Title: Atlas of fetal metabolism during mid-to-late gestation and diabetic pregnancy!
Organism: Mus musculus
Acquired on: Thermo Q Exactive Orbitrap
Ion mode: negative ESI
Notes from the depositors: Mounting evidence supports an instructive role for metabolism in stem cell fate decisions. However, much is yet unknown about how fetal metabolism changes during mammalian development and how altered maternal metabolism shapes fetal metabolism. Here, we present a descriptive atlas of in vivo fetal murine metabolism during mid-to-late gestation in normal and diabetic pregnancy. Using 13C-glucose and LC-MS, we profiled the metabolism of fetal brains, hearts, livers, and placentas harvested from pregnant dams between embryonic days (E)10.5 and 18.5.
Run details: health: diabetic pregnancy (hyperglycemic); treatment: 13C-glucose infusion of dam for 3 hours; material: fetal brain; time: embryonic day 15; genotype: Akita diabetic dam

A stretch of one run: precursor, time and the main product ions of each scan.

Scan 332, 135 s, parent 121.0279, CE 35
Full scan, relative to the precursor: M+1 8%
121.0279 999
93.0329 65
116.0970 10
77.0380 10
54.9523 7

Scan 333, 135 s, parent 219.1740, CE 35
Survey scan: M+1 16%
219.1742 999
128.0702 6

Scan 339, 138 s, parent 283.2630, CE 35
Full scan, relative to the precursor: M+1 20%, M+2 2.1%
283.2628 999
166.0527 7

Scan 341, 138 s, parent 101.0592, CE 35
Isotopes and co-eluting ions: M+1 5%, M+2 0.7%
101.0592 999
56.9943 709
60.9916 429
99.0411 49
73.0280 46
57.0332 14

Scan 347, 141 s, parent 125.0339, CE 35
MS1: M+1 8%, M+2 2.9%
125.0340 999
83.9898 307
56.9791 119
51.6198 44
89.8019 42
75.3626 41
59.7644 37
52.3226 36
57.7833 36

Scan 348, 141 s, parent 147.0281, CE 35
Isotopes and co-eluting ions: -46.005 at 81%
147.0278 999
87.0071 745
129.0159 392
75.0069 357
58.0074 305
56.0250 267

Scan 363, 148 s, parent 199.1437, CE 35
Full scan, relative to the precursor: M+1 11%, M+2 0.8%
181.1330 999
128.9952 335
68.9942 91
58.9923 67
146.9858 59
182.1368 40
199.1458 30
135.0434 20
139.1112 18
181.1595 15
181.2002 13
163.1226 13
129.9980 12

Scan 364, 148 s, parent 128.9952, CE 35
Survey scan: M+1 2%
128.9952 999
58.9923 905
68.9942 803
85.0278 103
111.0434 42
85.0641 41
84.9931 37
66.0588 26

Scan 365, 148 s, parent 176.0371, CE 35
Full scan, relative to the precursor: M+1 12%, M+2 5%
98.0230 999
128.0337 573
84.0439 501
176.0373 261
150.0217 94
99.0264 81
97.9721 51
65.0191 47

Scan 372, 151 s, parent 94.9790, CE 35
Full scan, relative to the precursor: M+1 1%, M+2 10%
76.9684 999
94.9789 786

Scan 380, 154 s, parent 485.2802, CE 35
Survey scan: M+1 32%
485.2804 999
53.9213 48
242.9810 16
53.9185 10
78.9575 5

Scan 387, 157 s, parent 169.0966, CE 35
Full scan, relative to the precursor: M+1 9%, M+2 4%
169.0965 999
71.0122 71
125.0952 57
142.1224 43

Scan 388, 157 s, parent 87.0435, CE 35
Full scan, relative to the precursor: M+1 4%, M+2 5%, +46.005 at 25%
87.0436 999
71.4089 17
59.1897 16
62.3815 16

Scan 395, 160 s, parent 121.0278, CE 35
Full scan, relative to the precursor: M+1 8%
121.0279 999
93.0330 54
97.1256 16
108.0199 16

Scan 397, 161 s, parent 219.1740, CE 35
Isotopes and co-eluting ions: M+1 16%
219.1743 999
219.2628 13
219.1386 10
219.0968 5

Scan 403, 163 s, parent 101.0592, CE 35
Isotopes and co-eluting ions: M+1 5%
101.0591 999
56.9943 880
60.9916 492
99.0409 72
61.9868 39
73.0278 36
73.0389 18
64.0787 14

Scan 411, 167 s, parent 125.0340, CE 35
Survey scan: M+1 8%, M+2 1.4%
125.0339 999
83.9897 81
56.9788 33
81.0330 26
83.0480 24
50.9721 22
100.1279 22
105.8891 21
78.0606 21
68.9936 19
50.9576 19

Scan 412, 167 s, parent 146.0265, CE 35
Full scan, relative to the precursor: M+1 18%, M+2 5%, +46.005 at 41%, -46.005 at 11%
87.0074 999
59.0122 961
126.0778 656
53.9939 494

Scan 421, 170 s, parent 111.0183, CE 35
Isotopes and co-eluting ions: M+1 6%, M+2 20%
111.0185 999
83.0123 111
67.0171 66

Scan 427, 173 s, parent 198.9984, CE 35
128.9952 999
181.1330 469
68.9942 263
58.9923 222
146.9860 125
57.9741 43
97.9995 16
130.9909 16
180.9425 16
155.0693 14
158.9857 13
166.9904 13
128.9604 12
90.9381 11

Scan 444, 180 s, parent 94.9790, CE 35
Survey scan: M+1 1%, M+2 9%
76.9684 999
94.9790 707
77.9679 11

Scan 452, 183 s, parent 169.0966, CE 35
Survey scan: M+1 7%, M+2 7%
169.0966 999
150.9869 163
96.9586 81
71.0121 66
125.0953 56
126.0904 54
142.1223 52
66.0331 37
63.0401 37
82.0282 33

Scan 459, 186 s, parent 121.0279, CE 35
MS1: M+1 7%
121.0278 999
93.0329 85
91.2429 43
117.6477 21
73.1822 20
91.2727 19
50.6821 16
61.9690 15

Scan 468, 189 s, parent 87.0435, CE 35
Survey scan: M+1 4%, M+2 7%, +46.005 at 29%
87.0436 999
77.6317 25
81.6763 24
77.6423 23

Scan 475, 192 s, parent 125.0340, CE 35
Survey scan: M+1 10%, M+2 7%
125.0341 999
91.2426 118
53.0004 90
52.7030 86

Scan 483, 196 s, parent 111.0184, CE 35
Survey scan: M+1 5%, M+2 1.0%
111.0184 999
83.0121 32

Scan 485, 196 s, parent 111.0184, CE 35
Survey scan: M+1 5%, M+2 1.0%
68.9941 999
69.0329 97
103.7366 73
63.3166 71
54.3940 61

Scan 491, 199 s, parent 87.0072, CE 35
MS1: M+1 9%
87.0072 999
59.0127 98
58.0234 82

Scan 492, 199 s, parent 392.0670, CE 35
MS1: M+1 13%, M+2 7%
88.0388 999
218.1021 600
146.0807 342
71.0123 85
166.0531 55
198.9530 24
201.9549 20
194.8220 18
76.8930 15

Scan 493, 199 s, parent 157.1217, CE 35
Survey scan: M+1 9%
157.1219 999
112.0388 197
86.0595 133
113.0592 129
90.9696 106
114.0543 58
128.0158 38
84.0439 36
134.9711 32
60.9647 21

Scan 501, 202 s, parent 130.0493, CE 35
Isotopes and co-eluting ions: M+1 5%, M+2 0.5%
88.0388 999
130.0493 94
89.0422 25
88.0617 20
86.0232 13
85.0641 11

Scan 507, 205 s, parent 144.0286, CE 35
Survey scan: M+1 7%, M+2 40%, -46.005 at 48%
102.0547 999
74.0233 688
59.0123 551
85.0280 497
87.0071 470
75.0070 405
90.9363 325

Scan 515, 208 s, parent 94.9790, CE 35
76.9684 999
94.9790 636
77.9681 11

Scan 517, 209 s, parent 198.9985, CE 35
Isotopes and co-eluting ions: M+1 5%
128.9953 999
68.9942 274
58.9924 236
146.9858 131
181.1335 40
180.9426 26
128.9531 18
129.0334 16
186.9352 14
158.9854 14
108.9889 14
128.9620 13
137.0960 12
130.9906 11

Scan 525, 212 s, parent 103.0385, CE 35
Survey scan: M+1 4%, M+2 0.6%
103.0384 999
57.0331 519
59.0123 241
60.0076 93
85.0282 18
59.0487 14
101.0227 12
74.9178 9

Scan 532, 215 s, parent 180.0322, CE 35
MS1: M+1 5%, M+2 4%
163.0388 999
151.0149 766
119.0485 446
135.0434 426
62.9626 300
72.9915 258
108.0439 165
164.0416 88
138.8676 80

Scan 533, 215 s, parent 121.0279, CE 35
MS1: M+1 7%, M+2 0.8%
121.0278 999
93.0330 119
108.1221 36
96.2322 32

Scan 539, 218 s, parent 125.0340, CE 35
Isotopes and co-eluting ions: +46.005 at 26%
125.0345 999
119.0596 345
68.9723 319

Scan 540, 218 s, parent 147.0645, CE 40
59.0123 999
85.0278 684
147.0650 627
70.0283 594
87.0070 449

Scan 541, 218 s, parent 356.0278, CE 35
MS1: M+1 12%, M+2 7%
166.0164 999
79.9556 43
106.9792 21
166.0772 12
165.9639 11
166.0407 11

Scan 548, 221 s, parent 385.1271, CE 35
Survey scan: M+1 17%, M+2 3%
166.0164 999
79.9556 47
106.9795 20
165.9933 15
166.0717 12

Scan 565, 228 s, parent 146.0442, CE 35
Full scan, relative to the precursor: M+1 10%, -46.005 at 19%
59.0123 999
70.0284 516
87.0070 339
85.0278 307
71.9537 218

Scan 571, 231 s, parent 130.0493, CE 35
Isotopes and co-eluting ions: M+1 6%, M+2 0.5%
88.0388 999
130.0492 144
58.0283 122
89.0419 28
88.0158 19
88.0590 13
87.0436 10

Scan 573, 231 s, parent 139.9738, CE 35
73.0279 999
74.9924 404
78.9575 332
90.1174 283

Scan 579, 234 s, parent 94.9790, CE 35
76.9684 999
94.9790 583

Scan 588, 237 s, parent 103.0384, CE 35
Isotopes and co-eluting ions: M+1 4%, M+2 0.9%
59.0123 999
73.0279 398
103.0384 351
57.0331 84
60.0076 55
60.0158 17

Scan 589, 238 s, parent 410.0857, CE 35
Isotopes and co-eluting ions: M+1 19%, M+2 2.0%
166.0163 999
79.9556 38
106.9792 18
166.0719 15
166.0392 13

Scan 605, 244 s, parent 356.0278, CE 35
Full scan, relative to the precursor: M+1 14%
166.0164 999
79.9558 46
166.0531 26
106.9793 21
169.0974 13
166.0730 12
124.0057 11

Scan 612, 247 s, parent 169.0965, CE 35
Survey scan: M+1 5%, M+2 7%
169.0966 999
71.0123 67
125.0954 56
81.9513 55
142.1226 37
105.1050 34
163.8824 33

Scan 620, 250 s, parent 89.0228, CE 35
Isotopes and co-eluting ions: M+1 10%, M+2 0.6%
89.0228 999
87.0072 29
71.0125 27

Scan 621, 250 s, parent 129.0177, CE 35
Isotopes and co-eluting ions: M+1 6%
58.9924 999
68.9942 851
88.0389 679
67.0174 517
57.0331 180
85.0279 168
58.0284 158
129.0172 93
89.0227 73
73.9415 25

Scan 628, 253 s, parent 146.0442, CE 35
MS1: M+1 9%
102.0544 999
146.0444 978
74.0232 318
58.0284 210
84.0438 179
87.0074 163
85.0277 120
59.0124 98
71.0123 98
100.0388 92
75.0074 72
134.0995 64

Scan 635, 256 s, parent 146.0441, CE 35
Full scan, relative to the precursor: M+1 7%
87.0075 999
85.0283 799
120.0652 727
71.0123 474
59.0124 378
103.0586 333
129.0180 307
57.0331 258

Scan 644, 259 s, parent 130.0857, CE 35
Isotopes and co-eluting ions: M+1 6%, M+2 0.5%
130.0857 999
88.0388 16
84.0804 6
58.0284 5

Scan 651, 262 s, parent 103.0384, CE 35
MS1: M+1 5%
73.0279 999
103.0384 220
59.0124 118
57.0330 23
60.0075 22
55.0175 14
74.0313 10

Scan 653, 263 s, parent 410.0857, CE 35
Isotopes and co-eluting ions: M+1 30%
166.0163 999
164.0696 41
79.9557 38
166.0530 26
122.0707 19
106.9790 19
165.9936 16
198.9528 13
147.0434 11
166.0787 11

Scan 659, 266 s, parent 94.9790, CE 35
76.9684 999
94.9790 566
76.9484 12

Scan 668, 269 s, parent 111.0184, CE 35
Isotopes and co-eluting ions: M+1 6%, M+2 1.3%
68.9943 999
97.9247 107
63.9750 84
78.9162 79
74.8994 78
65.9684 74
59.0827 72

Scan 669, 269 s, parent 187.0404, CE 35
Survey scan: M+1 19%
187.0403 999
115.0192 513
71.0123 31
125.0703 18
116.0224 17
145.0602 14
114.0228 12
127.0495 12
115.0513 8
143.0502 8
114.9834 7
125.0959 6

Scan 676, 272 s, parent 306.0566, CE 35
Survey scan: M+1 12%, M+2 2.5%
61.9868 999

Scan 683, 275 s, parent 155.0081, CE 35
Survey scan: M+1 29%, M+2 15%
111.0184 999
112.0218 125
111.0487 16

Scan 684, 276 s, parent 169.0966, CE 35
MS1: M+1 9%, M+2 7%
169.0967 999
94.9791 105
130.0856 95
71.0122 72
125.0961 57
142.1216 32
79.9557 28
66.9229 23
50.0396 19

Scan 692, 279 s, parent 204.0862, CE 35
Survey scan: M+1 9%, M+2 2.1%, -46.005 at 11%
60.9916 999
61.0190 88
88.0388 85
130.0492 56
58.0284 43
132.0655 18
204.0872 15
142.0856 12

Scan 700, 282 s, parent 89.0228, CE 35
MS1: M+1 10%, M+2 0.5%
89.0228 999
71.0122 28
87.0073 24
87.0023 7

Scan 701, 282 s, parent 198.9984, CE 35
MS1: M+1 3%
128.9952 999
68.9942 236
58.9923 213
146.9862 142
130.9911 25
181.1337 20
128.9568 18
129.0387 12
137.0947 12
108.9894 11
131.1358 10

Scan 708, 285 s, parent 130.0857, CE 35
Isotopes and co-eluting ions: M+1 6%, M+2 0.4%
130.0857 999
130.0478 14
130.1291 12
130.1196 7
130.0397 5

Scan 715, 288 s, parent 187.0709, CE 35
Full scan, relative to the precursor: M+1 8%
125.0704 999
145.0603 796
127.0496 780
58.0283 322
187.0708 317
169.0603 191
128.0336 170
101.0705 126
115.0191 82
143.0808 70
148.0419 47
125.0346 27
109.0393 27
84.0440 23

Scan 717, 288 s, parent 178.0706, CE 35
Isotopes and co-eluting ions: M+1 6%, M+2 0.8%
60.9916 999
116.0702 60
59.9837 22

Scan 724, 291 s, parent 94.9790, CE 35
76.9685 999
94.9790 547

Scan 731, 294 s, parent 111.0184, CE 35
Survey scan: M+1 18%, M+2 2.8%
111.0185 999
83.0122 273
67.0284 40
65.9244 27
96.0568 26
62.0851 25

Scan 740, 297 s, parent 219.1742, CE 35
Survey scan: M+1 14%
219.1742 999
131.0444 8

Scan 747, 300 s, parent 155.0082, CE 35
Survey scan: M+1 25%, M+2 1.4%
111.0184 999
112.0218 134
109.0392 56
137.0343 32
155.0085 16
110.9855 15
93.0441 14
111.0472 13

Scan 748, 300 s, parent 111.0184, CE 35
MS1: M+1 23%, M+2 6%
68.9942 999
77.7365 96
62.3749 86
71.2906 81
50.5536 72

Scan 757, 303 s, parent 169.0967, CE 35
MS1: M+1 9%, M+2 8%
169.0968 999
71.0123 93
125.0950 40
87.0181 33
66.8920 32
51.0063 29

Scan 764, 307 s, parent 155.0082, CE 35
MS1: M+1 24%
113.0250 999
113.0339 779
113.0592 679
112.0219 656
70.0283 262
114.0183 225
136.1586 134
84.9602 104

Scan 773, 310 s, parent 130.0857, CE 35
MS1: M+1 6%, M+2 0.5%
130.0857 999
112.0388 11
86.0593 11
68.0207 11
87.0438 7
102.9070 6
58.0362 6
90.8655 5

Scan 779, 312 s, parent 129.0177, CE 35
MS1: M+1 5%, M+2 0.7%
67.0174 999
57.0331 444
58.9924 372
68.9942 323
85.0279 222
129.0179 81
71.0124 60
83.0122 37
55.0175 27
99.0068 21
73.0280 19
68.0210 18

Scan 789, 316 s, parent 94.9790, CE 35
76.9685 999
94.9790 504

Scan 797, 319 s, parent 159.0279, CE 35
115.0405 999
115.0750 848
85.0279 683
159.0291 409
97.0644 400
142.8647 327
144.1715 321
98.8731 318

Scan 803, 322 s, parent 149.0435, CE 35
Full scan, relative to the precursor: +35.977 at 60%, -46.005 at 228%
108.0186 999
79.9559 123
115.0518 117
67.0029 101

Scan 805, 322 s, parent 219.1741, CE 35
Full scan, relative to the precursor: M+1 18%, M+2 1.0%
219.1743 999
144.0438 9
84.0438 8

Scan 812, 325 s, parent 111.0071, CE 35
68.9942 999
85.0280 112
85.9801 89
106.0111 83

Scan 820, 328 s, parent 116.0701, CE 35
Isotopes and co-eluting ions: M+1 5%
116.0701 999
59.0124 24
60.9915 10
73.0279 10
71.0125 9
105.9207 6

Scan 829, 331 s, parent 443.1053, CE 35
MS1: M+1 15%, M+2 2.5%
199.0363 999
62.9626 176
80.9730 31
198.9641 11
199.1195 10

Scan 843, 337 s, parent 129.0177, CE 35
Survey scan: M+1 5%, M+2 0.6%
67.0174 999
57.0331 489
68.9942 240
58.9924 201
85.0281 167
129.0174 70
83.0122 58
99.0070 39
60.0121 23

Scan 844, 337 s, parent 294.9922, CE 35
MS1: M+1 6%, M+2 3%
111.0072 999
155.0140 856
138.9858 850
232.9922 535
120.9754 485
188.9845 428
83.0123 234
129.0174 221
144.9947 146
188.9997 72
233.0163 60
67.0497 45
153.0838 39
85.9848 37

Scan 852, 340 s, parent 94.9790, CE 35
76.9685 999
94.9790 516

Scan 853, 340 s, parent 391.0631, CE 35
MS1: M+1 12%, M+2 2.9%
199.0363 999
62.9626 172
80.9729 33
199.1089 14
129.0177 12
78.9576 11

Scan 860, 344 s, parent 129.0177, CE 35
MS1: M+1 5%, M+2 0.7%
88.0388 999
87.0437 58
70.0283 43
102.0182 31
67.0174 27
59.0122 23
72.0074 22

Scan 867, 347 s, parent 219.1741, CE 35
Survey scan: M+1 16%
219.1743 999
114.0546 10

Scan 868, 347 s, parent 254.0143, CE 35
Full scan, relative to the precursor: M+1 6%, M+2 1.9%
61.9868 999
178.0164 75
192.0322 67
162.0217 58
136.0059 55
79.9557 49
80.9637 35
166.0525 29
182.0121 22
206.0119 18
114.0548 16
142.9970 14
138.0215 11
124.0057 11
